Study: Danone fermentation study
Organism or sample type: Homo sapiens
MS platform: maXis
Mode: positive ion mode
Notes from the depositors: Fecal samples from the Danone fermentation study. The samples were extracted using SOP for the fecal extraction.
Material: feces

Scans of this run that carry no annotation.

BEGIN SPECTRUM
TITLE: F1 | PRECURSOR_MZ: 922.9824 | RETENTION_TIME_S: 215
mass/charge & INTENSITY \\
245.9380 & 1128 \\
247.9316 & 2758 \\
250.9126 & 1208 \\
319.9355 & 1167 \\
321.9290 & 2009 \\
341.9348 & 1246 \\
433.9468 & 1769 \\
453.9490 & 1943 \\
545.9580 & 1424 \\
565.9655 & 2966 \\
677.9760 & 7426 \\
678.9745 & 1445 \\
789.9893 & 9999 \\
790.9946 & 1195 \\
END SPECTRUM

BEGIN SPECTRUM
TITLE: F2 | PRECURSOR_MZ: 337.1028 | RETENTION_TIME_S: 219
mass/charge & INTENSITY \\
335.1400 & 52 \\
335.1824 & 1256 \\
337.1038 & 9999 \\
END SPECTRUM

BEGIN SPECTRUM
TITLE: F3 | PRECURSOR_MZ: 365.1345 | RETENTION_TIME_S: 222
mass/charge & INTENSITY \\
125.0940 & 140 \\
146.0258 & 171 \\
165.0853 & 171 \\
179.0755 & 151 \\
195.1031 & 151 \\
259.0591 & 140 \\
287.1498 & 191 \\
294.3545 & 166 \\
300.9745 & 156 \\
305.1389 & 186 \\
305.1695 & 206 \\
363.1750 & 266 \\
363.2153 & 582 \\
365.1354 & 9999 \\
END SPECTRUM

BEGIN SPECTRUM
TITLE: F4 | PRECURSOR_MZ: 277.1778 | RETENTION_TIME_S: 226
mass/charge & INTENSITY \\
79.0544 & 513 \\
93.0721 & 606 \\
153.1242 & 466 \\
162.0712 & 559 \\
163.1103 & 629 \\
193.1088 & 536 \\
214.9334 & 536 \\
218.1572 & 606 \\
221.0752 & 652 \\
228.8990 & 559 \\
259.2044 & 769 \\
269.0852 & 513 \\
270.9155 & 536 \\
277.1776 & 9999 \\
END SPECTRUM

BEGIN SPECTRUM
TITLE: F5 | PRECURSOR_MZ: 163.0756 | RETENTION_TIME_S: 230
mass/charge & INTENSITY \\
91.0582 & 624 \\
105.0345 & 8432 \\
107.0828 & 473 \\
112.9916 & 473 \\
118.9694 & 454 \\
128.0502 & 624 \\
139.9866 & 473 \\
145.0672 & 454 \\
149.9779 & 359 \\
151.0707 & 492 \\
152.9694 & 624 \\
157.0222 & 567 \\
160.0510 & 510 \\
163.0770 & 9999 \\
END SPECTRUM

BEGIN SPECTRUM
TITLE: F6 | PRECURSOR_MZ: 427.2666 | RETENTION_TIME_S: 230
mass/charge & INTENSITY \\
144.1206 & 774 \\
146.9855 & 624 \\
201.0396 & 688 \\
245.0645 & 666 \\
269.1358 & 860 \\
297.0934 & 774 \\
300.1511 & 1139 \\
367.1738 & 624 \\
367.3440 & 688 \\
370.6760 & 731 \\
412.2445 & 1053 \\
425.2110 & 2946 \\
425.2461 & 1742 \\
427.2648 & 9999 \\
END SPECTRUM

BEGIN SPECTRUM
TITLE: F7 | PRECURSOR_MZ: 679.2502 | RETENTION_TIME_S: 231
mass/charge & INTENSITY \\
208.0094 & 742 \\
253.0752 & 851 \\
265.1705 & 721 \\
297.0387 & 699 \\
337.1067 & 8100 \\
345.9729 & 721 \\
353.0778 & 677 \\
365.1333 & 9999 \\
366.1343 & 3820 \\
367.1378 & 939 \\
367.1997 & 764 \\
556.5754 & 917 \\
566.9553 & 983 \\
603.1425 & 895 \\
END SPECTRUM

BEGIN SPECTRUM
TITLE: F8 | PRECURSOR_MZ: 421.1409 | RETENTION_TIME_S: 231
mass/charge & INTENSITY \\
111.0482 & 3573 \\
131.0460 & 4168 \\
191.1113 & 4645 \\
197.0150 & 4168 \\
217.0399 & 4048 \\
233.1099 & 3453 \\
295.0571 & 3692 \\
318.1202 & 3692 \\
330.6839 & 3692 \\
331.2195 & 5955 \\
371.1357 & 5716 \\
393.4641 & 5238 \\
419.2013 & 5358 \\
419.2392 & 9999 \\
END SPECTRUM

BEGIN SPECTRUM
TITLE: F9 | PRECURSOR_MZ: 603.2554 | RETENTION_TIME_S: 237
mass/charge & INTENSITY \\
197.0089 & 515 \\
215.0208 & 496 \\
261.1097 & 3498 \\
262.1109 & 794 \\
365.1355 & 9999 \\
366.1398 & 2971 \\
END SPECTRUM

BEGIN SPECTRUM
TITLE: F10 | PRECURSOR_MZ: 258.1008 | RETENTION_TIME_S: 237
mass/charge & INTENSITY \\
105.0326 & 1022 \\
117.0931 & 670 \\
118.0950 & 761 \\
160.9924 & 832 \\
163.0745 & 2225 \\
164.0772 & 1567 \\
178.9983 & 1197 \\
197.0120 & 3337 \\
197.0820 & 2206 \\
206.0887 & 1874 \\
215.0213 & 5048 \\
233.0350 & 748 \\
239.1295 & 761 \\
258.1016 & 9999 \\
END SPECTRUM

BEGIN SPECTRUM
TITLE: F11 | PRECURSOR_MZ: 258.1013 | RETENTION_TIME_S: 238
mass/charge & INTENSITY \\
105.0342 & 1905 \\
106.0350 & 463 \\
117.0926 & 947 \\
160.9891 & 842 \\
163.0752 & 2710 \\
164.0778 & 1651 \\
179.0011 & 1982 \\
197.0106 & 2842 \\
197.0837 & 2395 \\
206.0879 & 1217 \\
209.0670 & 870 \\
215.0223 & 4956 \\
240.1313 & 468 \\
258.1013 & 9999 \\
END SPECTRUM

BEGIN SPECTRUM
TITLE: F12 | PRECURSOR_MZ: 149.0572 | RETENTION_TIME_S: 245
mass/charge & INTENSITY \\
96.0434 & 239 \\
97.0022 & 186 \\
99.0381 & 186 \\
105.0319 & 1406 \\
135.1051 & 1769 \\
149.0595 & 9999 \\
END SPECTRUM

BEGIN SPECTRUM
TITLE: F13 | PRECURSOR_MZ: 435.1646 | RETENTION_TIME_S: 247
mass/charge & INTENSITY \\
133.1003 & 911 \\
148.1251 & 684 \\
169.0659 & 684 \\
177.0578 & 774 \\
179.0030 & 706 \\
235.1344 & 1230 \\
256.0910 & 729 \\
333.1199 & 865 \\
377.1544 & 956 \\
409.0039 & 797 \\
415.2285 & 1481 \\
433.2081 & 1025 \\
433.2442 & 2027 \\
435.1652 & 9999 \\
END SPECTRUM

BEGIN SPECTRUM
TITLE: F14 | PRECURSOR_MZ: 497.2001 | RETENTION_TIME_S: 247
mass/charge & INTENSITY \\
196.9473 & 405 \\
245.1372 & 552 \\
259.0947 & 9999 \\
260.0950 & 2140 \\
261.1092 & 3840 \\
262.1128 & 687 \\
378.1500 & 507 \\
437.1798 & 934 \\
497.2058 & 2151 \\
END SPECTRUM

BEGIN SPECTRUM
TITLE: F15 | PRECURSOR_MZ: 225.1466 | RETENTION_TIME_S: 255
mass/charge & INTENSITY \\
141.0806 & 723 \\
143.0519 & 723 \\
146.0583 & 818 \\
153.0556 & 881 \\
160.9606 & 975 \\
172.1086 & 944 \\
177.9784 & 755 \\
185.0106 & 786 \\
202.0710 & 786 \\
202.1089 & 2170 \\
203.1153 & 786 \\
204.1108 & 755 \\
221.0692 & 755 \\
225.1456 & 9999 \\
END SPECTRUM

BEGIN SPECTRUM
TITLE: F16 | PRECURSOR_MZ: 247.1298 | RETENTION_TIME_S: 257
mass/charge & INTENSITY \\
121.0642 & 731 \\
134.9828 & 1130 \\
163.0686 & 1096 \\
199.0126 & 565 \\
202.0914 & 631 \\
215.0229 & 1096 \\
216.1301 & 930 \\
245.1464 & 532 \\
247.1320 & 9999 \\
END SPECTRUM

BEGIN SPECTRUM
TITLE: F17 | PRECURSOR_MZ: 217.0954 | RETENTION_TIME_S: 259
mass/charge & INTENSITY \\
80.9504 & 5177 \\
125.0564 & 5355 \\
129.0710 & 4644 \\
161.0369 & 6426 \\
171.9695 & 4644 \\
179.0169 & 5000 \\
190.0506 & 6249 \\
195.0558 & 9287 \\
195.1039 & 7679 \\
195.2431 & 6786 \\
197.0114 & 7323 \\
200.0972 & 6426 \\
204.0505 & 6964 \\
215.0213 & 9999 \\
END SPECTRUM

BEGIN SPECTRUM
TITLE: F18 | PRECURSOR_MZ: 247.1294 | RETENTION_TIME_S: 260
mass/charge & INTENSITY \\
105.0359 & 833 \\
124.0886 & 625 \\
155.9748 & 714 \\
161.0461 & 625 \\
172.9550 & 714 \\
175.0289 & 685 \\
196.0721 & 536 \\
202.1522 & 565 \\
207.1656 & 506 \\
211.0912 & 982 \\
229.0090 & 595 \\
243.1806 & 655 \\
247.1265 & 9999 \\
END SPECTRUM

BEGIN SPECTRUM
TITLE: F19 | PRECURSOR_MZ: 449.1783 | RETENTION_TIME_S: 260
mass/charge & INTENSITY \\
95.0790 & 849 \\
129.0494 & 822 \\
133.0868 & 1034 \\
140.0655 & 796 \\
193.1202 & 796 \\
287.1153 & 928 \\
324.1201 & 1167 \\
342.1761 & 928 \\
351.2072 & 1141 \\
363.2256 & 1008 \\
429.3212 & 796 \\
447.2468 & 1088 \\
447.3194 & 822 \\
449.1818 & 9999 \\
END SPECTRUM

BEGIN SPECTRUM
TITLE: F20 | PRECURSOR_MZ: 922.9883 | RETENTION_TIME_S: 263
mass/charge & INTENSITY \\
247.9322 & 2455 \\
250.9111 & 1354 \\
319.9344 & 1268 \\
321.9290 & 2459 \\
433.9424 & 1182 \\
453.9510 & 1118 \\
543.9666 & 998 \\
545.9584 & 835 \\
565.9631 & 3388 \\
675.9800 & 793 \\
677.9766 & 6974 \\
678.9785 & 1623 \\
789.9908 & 9999 \\
790.9973 & 1555 \\
END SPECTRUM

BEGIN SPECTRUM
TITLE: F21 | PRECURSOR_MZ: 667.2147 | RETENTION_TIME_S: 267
mass/charge & INTENSITY \\
337.0638 & 420 \\
337.1054 & 4646 \\
338.1091 & 931 \\
353.0998 & 9999 \\
354.1021 & 1753 \\
END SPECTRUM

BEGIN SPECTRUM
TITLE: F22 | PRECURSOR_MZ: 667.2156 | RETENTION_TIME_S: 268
mass/charge & INTENSITY \\
337.1053 & 4367 \\
338.1070 & 1142 \\
353.0999 & 9999 \\
354.1019 & 2458 \\
END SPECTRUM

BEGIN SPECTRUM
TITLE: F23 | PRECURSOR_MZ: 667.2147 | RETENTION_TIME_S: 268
mass/charge & INTENSITY \\
337.1040 & 5170 \\
338.1060 & 576 \\
353.0987 & 9999 \\
354.1033 & 1897 \\
END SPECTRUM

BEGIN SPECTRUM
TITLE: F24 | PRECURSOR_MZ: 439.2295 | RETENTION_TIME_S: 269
mass/charge & INTENSITY \\
173.1156 & 546 \\
179.1017 & 565 \\
204.0177 & 526 \\
229.1655 & 643 \\
305.1761 & 565 \\
331.2051 & 604 \\
379.1914 & 585 \\
387.2111 & 721 \\
422.9989 & 702 \\
436.2740 & 994 \\
437.1943 & 1130 \\
437.2230 & 877 \\
437.2743 & 1598 \\
439.2323 & 9999 \\
END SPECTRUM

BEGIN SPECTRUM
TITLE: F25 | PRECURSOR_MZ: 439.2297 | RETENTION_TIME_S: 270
mass/charge & INTENSITY \\
123.0425 & 865 \\
125.0833 & 961 \\
156.1004 & 994 \\
186.9738 & 994 \\
202.0751 & 961 \\
210.8969 & 1153 \\
228.0594 & 1122 \\
283.0192 & 1025 \\
328.8672 & 1089 \\
341.9304 & 994 \\
393.1624 & 897 \\
424.2352 & 1282 \\
437.2590 & 2435 \\
439.2254 & 9999 \\
END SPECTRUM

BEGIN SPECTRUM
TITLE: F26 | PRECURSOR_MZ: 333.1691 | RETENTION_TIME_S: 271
mass/charge & INTENSITY \\
105.0339 & 554 \\
149.0609 & 9999 \\
150.0655 & 402 \\
165.0550 & 2289 \\
201.0760 & 415 \\
237.0442 & 478 \\
331.1828 & 830 \\
END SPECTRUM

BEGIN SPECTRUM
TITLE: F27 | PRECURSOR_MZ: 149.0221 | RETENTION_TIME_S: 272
mass/charge & INTENSITY \\
93.0671 & 936 \\
105.0328 & 7162 \\
135.0779 & 742 \\
135.1047 & 5937 \\
149.0217 & 9999 \\
END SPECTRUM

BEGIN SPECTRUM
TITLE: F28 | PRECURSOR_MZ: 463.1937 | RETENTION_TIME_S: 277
mass/charge & INTENSITY \\
85.1046 & 431 \\
95.0795 & 431 \\
178.7886 & 487 \\
183.1355 & 459 \\
242.9967 & 514 \\
247.1326 & 640 \\
254.9645 & 487 \\
255.9930 & 459 \\
296.0990 & 431 \\
347.1116 & 1307 \\
407.1532 & 459 \\
461.2487 & 514 \\
461.2834 & 1015 \\
463.1927 & 9999 \\
END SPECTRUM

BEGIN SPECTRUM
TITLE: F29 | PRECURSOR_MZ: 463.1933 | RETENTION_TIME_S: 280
mass/charge & INTENSITY \\
108.0884 & 511 \\
124.0520 & 361 \\
165.0667 & 371 \\
167.0651 & 321 \\
175.1031 & 331 \\
191.1038 & 361 \\
227.0589 & 321 \\
313.0602 & 321 \\
347.1088 & 361 \\
348.1142 & 401 \\
351.0027 & 321 \\
432.0231 & 401 \\
461.2864 & 851 \\
463.1960 & 9999 \\
END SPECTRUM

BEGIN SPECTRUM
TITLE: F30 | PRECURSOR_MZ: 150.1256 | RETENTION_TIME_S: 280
mass/charge & INTENSITY \\
105.0323 & 1149 \\
118.0529 & 118 \\
128.0211 & 147 \\
134.0962 & 436 \\
135.1027 & 1608 \\
150.1272 & 9999 \\
END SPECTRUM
